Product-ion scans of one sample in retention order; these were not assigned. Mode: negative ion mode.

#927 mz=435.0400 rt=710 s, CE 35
|MZ|intensity|
|:---|:---|
|244.0708|14.2|
|266.9061|9.6|
|270.1173|7.7|
|288.1030|54.6|
|314.7508|26.7|
|337.0207|11.8|
|359.1553|100.0|
|374.3698|7.9|
|375.1193|8.3|
|416.9122|90.0|

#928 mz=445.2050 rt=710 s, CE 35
|MZ|intensity|
|:---|:---|
|145.0729|3.5|
|184.0734|1.1|
|246.1992|1.2|
|255.0993|2.2|
|383.2469|9.9|
|384.3058|2.7|
|401.2672|100.0|
|402.3576|19.0|
|427.1666|4.2|
|428.1836|1.2|

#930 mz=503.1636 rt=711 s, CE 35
|MZ|intensity|
|:---|:---|
|423.2687|22.9|
|445.2904|30.3|
|459.2966|1.3|
|467.1743|100.0|
|485.2632|1.2|

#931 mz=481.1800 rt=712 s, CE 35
|MZ|intensity|
|:---|:---|
|283.9884|15.7|
|312.0288|3.4|
|323.0938|3.8|
|420.8868|5.1|
|423.2600|100.0|
|437.9921|13.8|
|443.1104|6.2|
|445.2221|32.3|
|463.1081|54.8|
|464.2120|4.1|

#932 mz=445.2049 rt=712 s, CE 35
|MZ|intensity|
|:---|:---|
|145.0176|3.3|
|184.1080|1.1|
|246.2084|1.6|
|255.1380|2.5|
|383.2817|9.7|
|384.2971|2.6|
|401.2602|100.0|
|402.2712|17.1|
|427.1707|4.6|

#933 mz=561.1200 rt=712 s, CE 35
|MZ|intensity|
|:---|:---|
|445.3094|6.6|
|481.2405|10.5|
|501.1194|1.6|
|503.2769|1.3|
|522.9651|1.9|
|525.1060|100.0|

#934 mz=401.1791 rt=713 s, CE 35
|MZ|intensity|
|:---|:---|
|144.9779|11.1|
|166.9807|52.1|
|184.0970|59.4|
|198.1599|22.5|
|202.1044|11.5|
|211.0719|33.4|
|238.0695|8.9|
|255.1337|98.8|
|383.2437|100.0|
|384.3036|30.6|

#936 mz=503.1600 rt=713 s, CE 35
|MZ|intensity|
|:---|:---|
|423.3202|23.6|
|441.2441|1.8|
|445.2675|33.9|
|459.3333|1.9|
|467.2204|100.0|
|485.1162|1.3|

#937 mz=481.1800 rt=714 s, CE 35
|MZ|intensity|
|:---|:---|
|283.9965|13.6|
|323.1243|4.6|
|336.1702|7.3|
|361.1726|4.8|
|405.4355|10.5|
|421.0990|4.4|
|423.2685|100.0|
|438.1054|4.0|
|445.1901|46.3|
|463.1120|47.4|

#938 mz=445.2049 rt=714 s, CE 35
|MZ|intensity|
|:---|:---|
|145.0610|3.3|
|184.0724|1.1|
|246.1892|1.1|
|255.0562|2.1|
|383.2777|9.6|
|384.3016|3.0|
|401.2403|100.0|
|402.2560|22.8|
|427.1240|4.2|
|428.1631|1.1|

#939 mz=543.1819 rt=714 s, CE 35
|MZ|intensity|
|:---|:---|
|445.2178|100.0|
|505.0196|1.4|
|506.4046|1.9|
|507.1718|4.4|
|525.2048|1.9|

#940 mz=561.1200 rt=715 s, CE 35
|MZ|intensity|
|:---|:---|
|445.2275|7.3|
|481.2935|8.5|
|501.1349|1.8|
|503.2598|1.9|
|523.0276|2.0|
|525.1415|100.0|

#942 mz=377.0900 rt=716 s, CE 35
|MZ|intensity|
|:---|:---|
|142.9991|13.7|
|161.0319|100.0|
|178.9198|51.0|
|221.0580|7.0|
|233.0652|3.6|
|263.0995|7.8|
|280.8501|11.0|
|323.0697|4.1|
|341.1324|29.3|
|358.4067|5.0|

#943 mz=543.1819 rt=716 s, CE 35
|MZ|intensity|
|:---|:---|
|444.7392|10.8|
|445.3535|100.0|
|505.2654|1.2|
|506.1160|1.2|
|507.0692|4.1|
|525.0848|1.7|

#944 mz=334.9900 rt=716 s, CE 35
|MZ|intensity|
|:---|:---|
|155.0410|6.7|
|215.0844|12.6|
|229.1143|8.0|
|247.1341|5.7|
|266.7372|5.6|
|276.2195|6.9|
|290.2314|17.3|
|296.9554|29.5|
|298.9674|19.2|
|316.7523|100.0|

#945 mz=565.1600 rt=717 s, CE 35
|MZ|intensity|
|:---|:---|
|401.2870|3.5|
|445.2654|100.0|
|466.5213|4.5|
|467.4191|2.8|
|483.1680|1.6|
|526.1121|3.2|
|527.1662|11.3|
|528.2248|5.4|
|529.1450|3.1|
|547.1984|21.9|

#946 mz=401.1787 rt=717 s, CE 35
|MZ|intensity|
|:---|:---|
|145.0713|15.3|
|167.0756|41.4|
|180.0857|8.4|
|184.0802|46.6|
|198.1395|23.3|
|211.1395|35.7|
|255.1240|88.8|
|365.1338|9.7|
|383.2121|100.0|
|384.2463|24.3|

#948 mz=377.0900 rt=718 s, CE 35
|MZ|intensity|
|:---|:---|
|142.9978|8.0|
|161.0489|100.0|
|178.9089|59.6|
|221.1373|6.9|
|262.9749|9.3|
|317.1846|27.3|
|318.3037|10.7|
|339.3061|10.9|
|341.1924|32.1|
|358.9189|9.6|

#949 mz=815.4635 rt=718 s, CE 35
|MZ|intensity|
|:---|:---|
|357.3439|3.8|
|487.4148|2.2|
|567.4138|6.7|
|597.4719|16.5|
|641.4731|1.8|
|726.5162|3.4|
|767.5950|2.5|
|779.7211|1.8|
|785.4962|100.0|
|797.5400|23.6|

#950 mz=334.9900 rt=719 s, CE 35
|MZ|intensity|
|:---|:---|
|154.8947|28.4|
|233.1658|17.8|
|237.1882|10.2|
|267.0731|7.3|
|272.0844|11.8|
|290.1319|7.7|
|296.8758|47.1|
|298.7664|22.8|
|316.2979|56.5|
|316.9677|100.0|

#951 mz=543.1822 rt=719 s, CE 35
|MZ|intensity|
|:---|:---|
|285.8441|1.1|
|445.3065|100.0|
|505.0356|1.8|
|506.3638|2.0|
|507.1821|4.2|
|525.0052|2.4|

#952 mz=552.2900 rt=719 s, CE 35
|MZ|intensity|
|:---|:---|
|355.3159|5.2|
|380.3071|2.3|
|397.3382|7.8|
|423.3865|4.1|
|492.4178|3.2|
|510.4623|7.2|
|516.1477|9.7|
|517.4199|16.4|
|534.3510|100.0|
|535.4445|18.6|

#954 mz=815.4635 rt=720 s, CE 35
|MZ|intensity|
|:---|:---|
|357.3506|3.1|
|567.4586|6.1|
|572.6042|1.7|
|597.5551|14.8|
|696.4505|1.7|
|726.5543|3.5|
|767.4837|2.6|
|779.3984|1.8|
|785.5081|100.0|
|797.4903|21.1|

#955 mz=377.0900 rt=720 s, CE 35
|MZ|intensity|
|:---|:---|
|160.9167|100.0|
|178.9532|46.9|
|221.1139|7.0|
|317.1975|61.3|
|318.2446|19.3|
|323.0482|7.1|
|333.2741|15.7|
|339.1344|24.1|
|340.9845|31.1|
|358.9962|7.1|

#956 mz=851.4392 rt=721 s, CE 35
|MZ|intensity|
|:---|:---|
|509.0657|44.9|
|574.9643|38.5|
|630.0571|25.4|
|719.5101|36.7|
|789.4594|25.2|
|814.6719|34.7|
|815.4141|85.4|
|832.2546|100.0|
|833.1398|31.7|
|834.1140|36.5|

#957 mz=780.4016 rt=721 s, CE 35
|MZ|intensity|
|:---|:---|
|425.4039|1.6|
|523.4496|1.6|
|616.4227|2.1|
|634.4705|8.1|
|744.4727|14.6|
|762.4610|100.0|

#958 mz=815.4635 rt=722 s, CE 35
|MZ|intensity|
|:---|:---|
|357.3190|4.7|
|567.5201|7.3|
|597.5118|19.1|
|598.5034|5.0|
|726.4189|4.2|
|767.5059|2.7|
|785.5224|100.0|
|786.5446|41.2|
|797.5211|26.6|
|798.5280|7.8|

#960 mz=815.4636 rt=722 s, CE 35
|MZ|intensity|
|:---|:---|
|357.3549|4.4|
|487.4572|1.7|
|567.5133|5.8|
|597.4514|17.8|
|624.4594|2.2|
|641.5126|2.0|
|726.3823|4.3|
|767.6216|1.8|
|785.5012|100.0|
|797.5635|25.0|

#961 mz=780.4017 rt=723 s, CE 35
|MZ|intensity|
|:---|:---|
|425.4274|1.9|
|523.4807|1.9|
|616.3675|1.9|
|634.3987|6.9|
|744.4447|14.6|
|762.5588|100.0|

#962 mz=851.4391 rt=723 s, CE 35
|MZ|intensity|
|:---|:---|
|458.0903|20.8|
|491.1676|42.3|
|584.3553|25.0|
|695.5975|25.5|
|753.0127|25.3|
|807.6896|53.0|
|815.0869|100.0|
|831.9454|89.9|
|833.4103|83.5|
|834.8356|23.0|

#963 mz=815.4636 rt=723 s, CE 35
|MZ|intensity|
|:---|:---|
|357.3146|5.6|
|567.4639|6.9|
|597.4854|19.2|
|598.4916|5.3|
|641.5290|3.5|
|726.5334|4.3|
|785.5547|100.0|
|786.5170|43.1|
|797.5084|23.7|
|798.5139|11.9|

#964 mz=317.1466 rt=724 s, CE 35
|MZ|intensity|
|:---|:---|
|118.0123|1.5|
|198.0771|19.5|
|216.1380|22.0|
|273.1067|100.0|

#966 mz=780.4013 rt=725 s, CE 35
|MZ|intensity|
|:---|:---|
|425.4056|2.3|
|523.4680|2.0|
|616.3758|1.7|
|634.4892|8.2|
|744.4783|12.7|
|762.5012|100.0|

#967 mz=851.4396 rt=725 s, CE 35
|MZ|intensity|
|:---|:---|
|580.0497|17.8|
|607.2399|27.2|
|623.2930|40.6|
|720.1362|18.5|
|722.2331|50.3|
|753.2338|40.0|
|814.5380|16.1|
|815.3314|100.0|
|832.1799|61.7|
|833.2906|35.0|

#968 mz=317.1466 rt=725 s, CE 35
|MZ|intensity|
|:---|:---|
|117.9769|1.7|
|198.1165|21.4|
|216.0894|22.0|
|256.2016|1.2|
|258.7540|1.3|
|273.1078|100.0|
|299.1510|1.1|

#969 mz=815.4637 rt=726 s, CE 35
|MZ|intensity|
|:---|:---|
|357.2856|4.2|
|567.5075|6.2|
|597.4609|19.0|
|598.4577|6.7|
|641.5086|2.8|
|726.3831|5.2|
|785.5352|100.0|
|786.6050|41.5|
|797.5283|23.5|
|798.5170|10.8|

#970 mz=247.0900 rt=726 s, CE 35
|MZ|intensity|
|:---|:---|
|117.9575|15.5|
|127.9287|33.1|
|141.0491|1.1|
|146.0320|1.6|
|159.0979|3.5|
|184.9955|48.7|
|203.0787|19.7|
|208.9887|2.1|
|210.9719|1.1|
|229.0578|100.0|

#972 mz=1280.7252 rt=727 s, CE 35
|MZ|intensity|
|:---|:---|
|491.3616|70.8|
|619.4785|26.0|
|677.3799|38.5|
|739.6162|35.8|
|756.5372|51.4|
|805.5367|43.2|
|924.4865|24.1|
|997.5739|33.0|
|1015.6963|100.0|
|1262.6797|97.5|

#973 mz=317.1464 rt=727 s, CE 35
|MZ|intensity|
|:---|:---|
|118.0055|1.5|
|198.1263|21.1|
|216.0589|21.6|
|256.1235|1.1|
|257.1649|1.2|
|273.1317|100.0|
|299.1958|1.1|

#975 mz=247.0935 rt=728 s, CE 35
|MZ|intensity|
|:---|:---|
|117.9891|13.8|
|127.9712|31.9|
|140.9794|1.4|
|145.9927|2.1|
|159.0890|3.7|
|185.0306|45.8|
|203.0867|17.0|
|209.0660|2.6|
|229.0383|100.0|

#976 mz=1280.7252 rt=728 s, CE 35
|MZ|intensity|
|:---|:---|
|491.4039|71.5|
|677.4247|36.8|
|739.3961|38.5|
|756.5468|50.4|
|805.5572|41.9|
|997.6022|46.2|
|1015.6222|82.7|
|1016.6055|49.7|
|1262.7057|100.0|
|1263.7111|62.7|

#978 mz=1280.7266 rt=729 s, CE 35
|MZ|intensity|
|:---|:---|
|491.3611|68.2|
|619.5302|22.4|
|659.4274|17.8|
|677.4390|23.7|
|739.5579|37.4|
|756.5331|36.0|
|805.5846|39.5|
|997.5797|33.3|
|1015.6057|100.0|
|1262.6851|81.2|

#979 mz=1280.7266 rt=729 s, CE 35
|MZ|intensity|
|:---|:---|
|491.4171|75.8|
|677.4978|43.2|
|739.4630|39.2|
|756.4997|45.5|
|805.5238|43.8|
|997.5868|41.1|
|1015.6666|89.8|
|1016.6793|39.1|
|1262.6934|100.0|
|1263.7368|63.5|

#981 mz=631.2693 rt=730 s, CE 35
|MZ|intensity|
|:---|:---|
|238.1026|6.1|
|366.2031|4.8|
|441.3031|3.9|
|494.2962|5.8|
|512.3901|33.3|
|530.3563|25.0|
|569.3242|87.6|
|587.4321|100.0|
|595.2812|5.8|
|613.3256|71.0|

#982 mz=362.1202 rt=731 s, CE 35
|MZ|intensity|
|:---|:---|
|131.9931|7.6|
|228.0736|3.3|
|229.0760|5.0|
|246.1573|24.5|
|247.2195|43.9|
|256.2063|4.3|
|282.2355|13.1|
|300.1257|16.1|
|326.2617|4.6|
|344.1446|100.0|

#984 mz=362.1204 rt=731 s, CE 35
|MZ|intensity|
|:---|:---|
|132.0584|6.7|
|228.0445|2.9|
|229.1947|4.2|
|246.1849|27.7|
|247.1746|40.7|
|256.2102|6.4|
|282.1492|14.3|
|300.1933|18.2|
|326.1732|4.8|
|344.1310|100.0|

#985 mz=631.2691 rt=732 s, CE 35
|MZ|intensity|
|:---|:---|
|238.1209|6.3|
|366.2050|4.3|
|494.2663|4.4|
|512.3060|26.9|
|530.3478|23.8|
|551.3604|3.3|
|569.3411|74.1|
|587.3425|100.0|
|595.1649|5.1|
|613.3513|63.2|

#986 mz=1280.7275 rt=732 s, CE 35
|MZ|intensity|
|:---|:---|
|491.4453|61.0|
|619.5714|30.8|
|677.6099|28.5|
|739.4907|29.5|
|756.5790|31.7|
|805.4929|37.2|
|924.5961|16.5|
|997.6213|35.4|
|1015.6196|89.7|
|1262.7373|100.0|

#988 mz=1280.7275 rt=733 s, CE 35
|MZ|intensity|
|:---|:---|
|491.4066|95.3|
|677.4540|50.4|
|739.4396|54.4|
|756.5505|47.5|
|805.5380|43.4|
|997.5763|48.7|
|1015.6531|96.3|
|1016.7083|51.5|
|1262.7123|100.0|
|1263.7119|62.1|

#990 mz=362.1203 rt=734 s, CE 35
|MZ|intensity|
|:---|:---|
|131.9249|7.4|
|228.1680|3.0|
|229.1613|3.3|
|246.1472|23.8|
|247.1795|42.8|
|256.2017|5.9|
|282.1501|13.0|
|300.1721|19.1|
|326.2476|2.9|
|344.1679|100.0|

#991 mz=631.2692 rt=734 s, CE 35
|MZ|intensity|
|:---|:---|
|238.0939|6.4|
|366.2261|4.3|
|384.3391|2.6|
|494.3229|5.9|
|512.3107|32.5|
|530.3444|23.7|
|569.3298|70.7|
|587.3231|100.0|
|595.1848|4.9|
|613.3255|61.9|

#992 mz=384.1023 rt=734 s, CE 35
|MZ|intensity|
|:---|:---|
|224.0562|15.1|
|225.1519|5.8|
|238.1572|4.2|
|265.0699|3.1|
|268.0598|19.9|
|269.1598|23.6|
|286.2409|3.9|
|322.2109|27.0|
|340.1647|27.7|
|366.2210|100.0|

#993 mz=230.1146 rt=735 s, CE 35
|MZ|intensity|
|:---|:---|
|113.9128|3.1|
|212.0822|100.0|

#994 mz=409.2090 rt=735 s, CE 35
|MZ|intensity|
|:---|:---|
|145.0701|7.8|
|219.1259|1.6|
|247.1069|1.9|
|259.2319|2.0|
|263.1932|13.3|
|303.3707|1.6|
|319.2247|1.3|
|321.2542|1.3|
|365.2318|100.0|
|391.2389|3.6|

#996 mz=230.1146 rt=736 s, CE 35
|MZ|intensity|
|:---|:---|
|113.9799|2.8|
|212.0963|100.0|

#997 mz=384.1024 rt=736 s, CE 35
|MZ|intensity|
|:---|:---|
|224.0493|17.6|
|225.1233|9.1|
|265.1765|3.8|
|268.0721|21.1|
|269.1521|23.8|
|286.2081|7.1|
|293.0841|2.3|
|322.1131|26.4|
|340.1281|30.1|
|366.1432|100.0|

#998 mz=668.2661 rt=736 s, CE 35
|MZ|intensity|
|:---|:---|
|238.1878|3.2|
|331.2990|1.7|
|366.3275|10.9|
|384.2795|21.3|
|522.3325|1.2|
|526.4990|1.7|
|540.4472|1.7|
|552.3123|5.6|
|570.3990|100.0|
|650.2343|3.4|

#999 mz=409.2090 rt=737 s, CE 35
|MZ|intensity|
|:---|:---|
|145.0316|7.2|
|219.1220|2.3|
|247.2640|1.6|
|259.1544|1.7|
|263.1801|15.1|
|303.3027|1.8|
|319.2876|1.2|
|321.3365|1.3|
|365.2602|100.0|
|391.3406|2.8|

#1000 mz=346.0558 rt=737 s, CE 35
|MZ|intensity|
|:---|:---|
|150.9874|8.5|
|211.0080|100.0|
|226.0522|46.9|
|230.0915|38.7|
|286.2008|77.6|
|287.2598|25.7|
|288.2173|45.0|
|301.2155|16.9|
|315.3394|25.0|
|316.2314|6.1|

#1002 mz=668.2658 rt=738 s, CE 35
|MZ|intensity|
|:---|:---|
|238.1458|3.2|
|331.2813|1.2|
|366.3703|10.8|
|384.2631|22.4|
|424.1928|1.6|
|526.4529|2.0|
|552.3077|4.6|
|570.3613|100.0|
|632.1738|1.6|
|650.2925|2.7|

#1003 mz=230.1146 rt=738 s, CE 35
|MZ|intensity|
|:---|:---|
|113.9972|3.0|
|212.0785|100.0|

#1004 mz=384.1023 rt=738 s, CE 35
|MZ|intensity|
|:---|:---|
|224.1585|17.6|
|225.1399|9.1|
|265.1894|3.0|
|268.0542|20.3|
|269.1667|24.0|
|286.2430|12.2|
|293.1656|3.1|
|322.1971|28.8|
|340.1643|27.2|
|366.2318|100.0|

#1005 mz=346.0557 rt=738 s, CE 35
|MZ|intensity|
|:---|:---|
|150.9660|9.4|
|193.0120|11.3|
|211.0399|100.0|
|226.0414|54.4|
|230.2007|31.7|
|286.1729|94.5|
|287.2478|43.3|
|288.2073|47.0|
|301.2763|7.8|
|315.1825|20.3|

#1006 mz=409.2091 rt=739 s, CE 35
|MZ|intensity|
|:---|:---|
|145.0860|6.8|
|219.0865|2.2|
|247.1820|1.3|
|259.2725|1.4|
|263.1934|15.4|
|289.0794|1.2|
|319.2397|1.2|
|321.1553|1.4|
|365.2292|100.0|
|391.3794|3.2|

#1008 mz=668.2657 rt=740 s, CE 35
|MZ|intensity|
|:---|:---|
|238.1891|2.7|
|366.2654|9.5|
|384.2518|22.3|
|424.2267|1.4|
|526.3806|2.1|
|540.3369|1.2|
|552.3768|4.8|
|570.3858|100.0|
|632.1937|2.3|
|650.2451|2.4|

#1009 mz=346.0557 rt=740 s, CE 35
|MZ|intensity|
|:---|:---|
|150.9677|9.3|
|193.0223|9.2|
|211.0448|100.0|
|226.0644|47.3|
|230.1830|30.1|
|286.2418|63.1|
|287.2945|30.9|
|288.1896|30.3|
|301.1836|9.2|
|315.3067|10.4|

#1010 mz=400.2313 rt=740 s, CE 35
|MZ|intensity|
|:---|:---|
|131.0753|2.8|
|243.1942|2.1|
|267.2370|20.7|
|268.2122|9.6|
|285.2138|100.0|
|358.3203|11.7|
|364.1006|1.4|
|365.2805|2.4|
|382.2899|25.9|
|383.2877|18.6|

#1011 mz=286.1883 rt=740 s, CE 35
|MZ|intensity|
|:---|:---|
|173.0817|2.5|
|200.1969|2.2|
|226.0812|8.4|
|244.1898|100.0|
|267.3288|1.1|
|269.2184|11.9|

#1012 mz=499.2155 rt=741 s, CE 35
|MZ|intensity|
|:---|:---|
|224.0848|30.3|
|238.0187|8.9|
|256.1415|8.2|
|366.2797|11.2|
|367.2534|8.8|
|384.2513|9.3|
|400.3081|21.6|
|463.2046|7.0|
|481.2840|100.0|
|482.3291|25.1|

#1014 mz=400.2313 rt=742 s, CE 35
|MZ|intensity|
|:---|:---|
|130.9104|3.2|
|243.2561|2.0|
|267.2452|19.7|
|268.1852|9.3|
|284.1574|1.6|
|285.2571|100.0|
|358.2225|10.6|
|365.2682|2.9|
|382.2553|25.0|
|383.2720|20.8|

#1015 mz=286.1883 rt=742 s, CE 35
|MZ|intensity|
|:---|:---|
|173.1112|2.7|
|200.2010|1.8|
|226.1659|7.1|
|244.1820|100.0|
|268.2872|1.2|
|269.2390|10.1|

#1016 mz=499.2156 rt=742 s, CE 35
|MZ|intensity|
|:---|:---|
|224.0719|27.9|
|238.1573|7.8|
|255.2258|8.3|
|256.1651|8.5|
|366.2291|10.6|
|367.2930|9.3|
|384.2794|9.7|
|400.3102|34.8|
|481.2911|100.0|
|482.3260|25.0|

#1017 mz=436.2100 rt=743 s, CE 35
|MZ|intensity|
|:---|:---|
|214.9011|5.5|
|290.1270|8.1|
|300.9637|13.9|
|307.1018|4.9|
|316.2445|12.5|
|378.3096|2.8|
|378.9990|3.2|
|397.9921|5.3|
|400.3048|100.0|
|418.3705|5.9|

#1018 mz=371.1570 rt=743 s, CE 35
|MZ|intensity|
|:---|:---|
|131.0230|2.7|
|173.0540|4.9|
|225.0189|7.3|
|311.3007|4.0|
|329.3123|17.1|
|352.6747|6.5|
|353.2890|100.0|
|354.3537|1.1|

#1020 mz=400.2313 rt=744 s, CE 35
|MZ|intensity|
|:---|:---|
|130.9734|3.5|
|243.1789|2.8|
|267.2075|21.9|
|268.2496|7.6|
|284.2497|2.1|
|285.2121|100.0|
|358.2873|12.5|
|365.2371|2.4|
|382.2806|24.4|
|383.2642|14.6|

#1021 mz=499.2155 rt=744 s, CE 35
|MZ|intensity|
|:---|:---|
|224.0533|33.4|
|255.2059|8.8|
|256.2568|8.7|
|366.2309|14.3|
|367.3147|13.9|
|384.2591|11.2|
|400.3236|30.5|
|463.1370|11.1|
|481.2420|100.0|
|482.2790|30.6|

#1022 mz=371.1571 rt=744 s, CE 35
|MZ|intensity|
|:---|:---|
|131.0673|2.1|
|173.1333|4.0|
|224.9920|8.1|
|311.3567|2.3|
|329.3055|12.5|
|353.1629|100.0|

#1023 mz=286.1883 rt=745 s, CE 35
|MZ|intensity|
|:---|:---|
|173.0704|2.5|
|200.2471|2.0|
|226.1419|6.9|
|244.1907|100.0|
|251.1236|1.2|
|269.1682|11.0|

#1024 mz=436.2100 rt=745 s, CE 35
|MZ|intensity|
|:---|:---|
|238.2200|3.6|
|288.7145|5.7|
|290.0535|5.1|
|300.9711|19.8|
|307.0964|6.3|
|316.2415|9.6|
|378.3226|5.5|
|397.9344|3.3|
|400.3372|100.0|
|418.0625|4.4|

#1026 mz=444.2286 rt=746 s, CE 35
|MZ|intensity|
|:---|:---|
|145.0414|5.3|
|198.1953|8.8|
|201.1787|2.0|
|242.2475|100.0|
|298.2809|3.1|
|313.2736|3.2|
|346.1900|7.9|
|400.2577|3.4|
|406.1508|18.1|
|426.2282|3.2|

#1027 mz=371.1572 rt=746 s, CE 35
|MZ|intensity|
|:---|:---|
|131.1212|1.6|
|173.1018|2.4|
|225.0467|7.2|
|286.3354|1.4|
|311.2287|2.5|
|313.3254|1.8|
|329.3256|8.9|
|353.1505|100.0|

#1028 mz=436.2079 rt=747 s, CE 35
|MZ|intensity|
|:---|:---|
|214.9967|3.0|
|300.9276|12.2|
|307.1826|16.3|
|316.1927|16.7|
|338.0747|4.4|
|378.2572|5.9|
|379.2017|4.2|
|400.2725|100.0|
|400.9149|4.7|
|418.2359|17.4|

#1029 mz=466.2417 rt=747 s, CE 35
|MZ|intensity|
|:---|:---|
|161.9438|9.4|
|190.0511|100.0|
|266.1878|8.4|
|320.1238|22.1|
|346.1960|37.4|
|422.2004|20.0|
|428.0385|9.3|
|430.0024|11.7|
|447.7607|10.2|
|448.4038|69.8|

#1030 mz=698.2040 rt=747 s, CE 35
|MZ|intensity|
|:---|:---|
|238.1549|4.1|
|366.1536|6.8|
|384.2249|29.7|
|552.2713|4.5|
|570.3453|7.9|
|582.2686|14.2|
|600.3129|100.0|
|661.5280|2.9|
|662.2761|9.1|
|680.3100|5.7|

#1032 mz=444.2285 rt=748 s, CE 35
|MZ|intensity|
|:---|:---|
|145.1357|6.7|
|198.1760|6.9|
|219.0291|1.7|
|242.2219|100.0|
|298.2109|4.4|
|313.1611|2.1|
|346.2359|8.6|
|400.2576|4.1|
|406.1714|13.5|
|426.2903|3.0|

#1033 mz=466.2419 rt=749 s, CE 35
|MZ|intensity|
|:---|:---|
|162.1081|6.3|
|190.0209|100.0|
|207.0745|8.7|
|266.1909|7.4|
|320.1196|18.4|
|346.2232|30.2|
|368.1333|9.3|
|422.2617|20.8|
|430.0710|7.6|
|448.3233|82.5|

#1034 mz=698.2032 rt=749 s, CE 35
|MZ|intensity|
|:---|:---|
|238.0879|6.3|
|366.2954|5.7|
|384.2734|26.5|
|552.3078|4.8|
|556.3388|2.7|
|570.3290|8.0|
|582.2390|14.6|
|600.2888|100.0|
|662.2399|13.1|
|680.1534|6.4|

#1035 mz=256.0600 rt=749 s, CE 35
|MZ|intensity|
|:---|:---|
|101.0430|12.2|
|118.8614|36.1|
|159.1821|4.7|
|160.0337|24.2|
|184.0379|7.4|
|201.8921|6.9|
|212.1098|71.6|
|220.0239|100.0|
|237.1325|6.1|
|238.0163|5.6|

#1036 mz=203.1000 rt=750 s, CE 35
|MZ|intensity|
|:---|:---|
|116.0206|3.0|
|129.1498|3.7|
|141.1574|1.9|
|172.9847|100.0|

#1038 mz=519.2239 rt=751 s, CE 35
|MZ|intensity|
|:---|:---|
|237.1896|14.9|
|255.1332|30.5|
|273.2490|37.6|
|352.2908|10.6|
|370.1980|73.0|
|400.3810|2.6|
|483.0874|9.7|
|484.3565|7.7|
|501.3562|89.6|
|502.2816|100.0|

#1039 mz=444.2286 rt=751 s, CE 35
|MZ|intensity|
|:---|:---|
|145.1032|4.6|
|198.2140|6.2|
|242.2168|100.0|
|298.2241|3.4|
|313.3129|2.2|
|346.1662|4.3|
|384.1014|2.1|
|400.3195|4.3|
|406.1943|8.4|
|408.1434|2.2|

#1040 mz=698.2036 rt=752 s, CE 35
|MZ|intensity|
|:---|:---|
|238.1149|4.2|
|366.3137|6.4|
|384.1791|25.8|
|552.2218|2.4|
|570.4084|4.9|
|582.3134|10.9|
|600.3296|100.0|
|653.3012|2.4|
|662.0559|17.3|
|680.3101|5.0|

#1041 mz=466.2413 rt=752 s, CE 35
|MZ|intensity|
|:---|:---|
|162.0361|8.4|
|190.0102|100.0|
|266.2463|11.9|
|276.3113|8.0|
|319.9749|26.4|
|346.1535|33.0|
|368.2217|36.9|
|422.2064|28.3|
|430.1250|14.7|
|448.2528|76.8|

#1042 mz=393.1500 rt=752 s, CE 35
|MZ|intensity|
|:---|:---|
|131.9477|5.0|
|145.0285|3.9|
|203.0529|75.2|
|247.1450|100.0|
|265.1021|7.4|
|295.2094|5.2|
|302.2021|5.3|
|354.9289|5.6|
|356.9555|10.0|
|375.1987|97.0|

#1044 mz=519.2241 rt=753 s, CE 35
|MZ|intensity|
|:---|:---|
|237.2197|13.3|
|245.0963|3.6|
|255.1424|33.0|
|273.2309|43.6|
|352.2159|10.8|
|370.2274|73.3|
|483.0367|5.6|
|484.2099|5.9|
|501.3355|92.9|
|502.2576|100.0|

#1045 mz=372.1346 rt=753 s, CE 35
|MZ|intensity|
|:---|:---|
|193.0938|2.0|
|204.9984|2.1|
|235.0820|3.2|
|313.2636|1.0|
|337.1858|1.8|
|342.1523|100.0|
|353.1661|4.1|
|354.1644|7.9|

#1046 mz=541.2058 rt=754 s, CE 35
|MZ|intensity|
|:---|:---|
|250.2105|2.1|
|267.0893|4.7|
|295.1799|8.5|
|374.2460|9.6|
|392.2635|100.0|
|504.2885|3.3|
|505.2318|4.6|
|506.3417|2.2|
|523.2729|35.2|
|524.2675|51.4|

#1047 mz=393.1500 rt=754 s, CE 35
|MZ|intensity|
|:---|:---|
|132.0112|2.7|
|145.0705|5.6|
|203.0594|75.9|
|247.0180|100.0|
|295.1903|4.4|
|302.1780|3.7|
|349.1976|3.6|
|354.8433|7.3|
|356.9086|11.5|
|375.1382|95.0|

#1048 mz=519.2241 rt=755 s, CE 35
|MZ|intensity|
|:---|:---|
|237.2174|9.1|
|255.2509|25.2|
|273.2141|33.0|
|352.2339|9.0|
|370.2907|68.0|
|371.2851|9.8|
|484.3364|7.9|
|501.4295|98.8|
|502.3139|100.0|
|503.3080|19.9|

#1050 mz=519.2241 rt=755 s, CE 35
|MZ|intensity|
|:---|:---|
|228.1255|2.5|
|237.2581|12.7|
|255.1421|33.8|
|273.1500|40.0|
|352.2031|12.5|
|370.2440|77.0|
|483.1970|3.2|
|484.2982|7.7|
|501.3379|96.5|
|502.2828|100.0|

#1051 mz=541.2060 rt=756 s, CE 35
|MZ|intensity|
|:---|:---|
|250.2915|2.5|
|255.2838|1.9|
|267.1124|5.0|
|295.2230|9.7|
|374.2631|9.4|
|392.2488|100.0|
|504.1474|2.4|
|505.1860|4.4|
|523.2963|33.9|
|524.2440|56.0|

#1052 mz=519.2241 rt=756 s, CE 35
|MZ|intensity|
|:---|:---|
|237.2241|9.5|
|255.1956|22.6|
|273.2295|31.0|
|352.3119|7.8|
|370.2858|60.4|
|371.3468|8.5|
|484.2844|6.3|
|501.3320|75.7|
|502.2722|100.0|
|503.3220|18.9|

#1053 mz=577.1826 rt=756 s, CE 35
|MZ|intensity|
|:---|:---|
|350.2004|7.1|
|462.3044|4.4|
|496.3276|8.4|
|518.9848|4.0|
|531.0491|4.5|
|539.1341|8.8|
|540.5341|14.1|
|541.2861|100.0|
|558.3052|21.0|
|559.2468|11.1|

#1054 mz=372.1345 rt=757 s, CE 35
|MZ|intensity|
|:---|:---|
|193.1117|2.2|
|205.0970|1.8|
|226.1817|1.1|
|235.1006|4.0|
|337.2469|1.6|
|342.1620|100.0|
|353.2239|2.9|
|354.2381|8.1|

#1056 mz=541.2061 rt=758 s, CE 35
|MZ|intensity|
|:---|:---|
|250.1770|2.3|
|267.1584|4.7|
|295.2141|8.9|
|374.2928|9.1|
|392.2850|100.0|
|504.3641|2.6|
|505.2629|4.1|
|506.2875|1.7|
|523.2788|31.7|
|524.3439|51.3|

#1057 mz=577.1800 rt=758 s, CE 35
|MZ|intensity|
|:---|:---|
|462.2438|2.4|
|496.2896|7.7|
|497.2988|3.1|
|502.4809|2.7|
|518.9477|2.5|
|538.4509|4.0|
|539.1124|4.6|
|541.2120|100.0|
|558.3167|26.9|
|559.2645|8.5|

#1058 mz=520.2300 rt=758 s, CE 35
|MZ|intensity|
|:---|:---|
|237.2059|9.7|
|255.1998|23.6|
|273.2533|31.4|
|352.2449|10.1|
|370.2892|67.9|
|371.2927|9.1|
|484.3174|6.4|
|501.4454|93.3|
|502.3187|100.0|
|503.2764|16.9|

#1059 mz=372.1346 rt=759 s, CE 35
|MZ|intensity|
|:---|:---|
|192.9992|1.7|
|205.1097|2.0|
|226.2025|1.2|
|235.2088|2.9|
|337.2717|1.2|
|342.1435|100.0|
|353.1234|1.2|
|354.1497|6.8|

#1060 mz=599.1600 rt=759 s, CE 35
|MZ|intensity|
|:---|:---|
|541.3333|2.2|
|563.2040|100.0|
|581.2508|2.1|

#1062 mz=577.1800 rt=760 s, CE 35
|MZ|intensity|
|:---|:---|
|448.0192|4.4|
|462.4482|4.1|
|478.2515|4.0|
|479.2327|3.9|
|496.2746|9.8|
|539.0674|7.5|
|540.2392|6.6|
|541.3226|100.0|
|558.2526|41.6|
|559.2531|15.3|

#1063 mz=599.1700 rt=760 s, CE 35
|MZ|intensity|
|:---|:---|
|518.4426|1.4|
|541.3655|2.6|
|561.2106|1.1|
|562.7672|10.1|
|563.3679|100.0|
|580.2076|1.1|
|581.2056|2.3|

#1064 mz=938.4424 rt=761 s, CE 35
|MZ|intensity|
|:---|:---|
|352.1996|4.2|
|418.3344|3.9|
|501.2697|37.7|
|629.2856|3.8|
|630.5219|4.7|
|692.5664|44.2|
|789.5220|100.0|
|902.4255|4.7|
|920.3986|31.1|
|921.4076|96.3|

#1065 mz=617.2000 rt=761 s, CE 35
|MZ|intensity|
|:---|:---|
|341.2714|3.8|
|519.4109|100.0|
|556.8582|5.8|
|558.7224|3.7|
|578.1987|5.8|
|579.1420|10.6|
|580.3627|18.2|
|581.2184|21.1|
|598.3629|8.3|
|599.3442|5.2|

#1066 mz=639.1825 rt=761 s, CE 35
|MZ|intensity|
|:---|:---|
|297.0450|1.1|
|519.2906|3.8|
|541.3729|100.0|
|592.8619|1.2|
|600.9717|1.7|
|603.1871|14.9|
|620.4507|1.1|
|621.2011|2.6|

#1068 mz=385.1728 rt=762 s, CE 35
|MZ|intensity|
|:---|:---|
|128.0350|9.2|
|239.0960|10.2|
|268.9990|1.6|
|323.2884|2.2|
|367.2053|100.0|

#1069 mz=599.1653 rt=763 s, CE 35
|MZ|intensity|
|:---|:---|
|465.1738|1.2|
|519.3762|1.2|
|541.2819|3.0|
|560.9684|1.3|
|563.1948|100.0|
|580.3198|2.7|
|581.3624|2.3|
|585.0967|1.0|

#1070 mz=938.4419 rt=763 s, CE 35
|MZ|intensity|
|:---|:---|
|290.1703|3.2|
|352.2787|3.3|
|418.3091|4.4|
|501.3416|32.8|
|692.5403|36.0|
|789.5518|100.0|
|900.0775|2.8|
|902.0826|4.0|
|920.4581|36.4|
|921.5768|94.5|

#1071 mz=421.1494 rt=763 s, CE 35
|MZ|intensity|
|:---|:---|
|241.0793|6.5|
|317.1044|6.0|
|323.1851|6.2|
|359.0442|8.8|
|361.2130|34.3|
|362.9108|12.9|
|377.2747|8.2|
|385.1679|100.0|
|402.2978|15.6|
|403.1434|33.9|

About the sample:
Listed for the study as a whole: food metagenome, blank sample
Instrument: LTQ-FT (Thermo Fisher Scientific)
Run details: organism: food metagenome; food: Cheeses (processed)
Study: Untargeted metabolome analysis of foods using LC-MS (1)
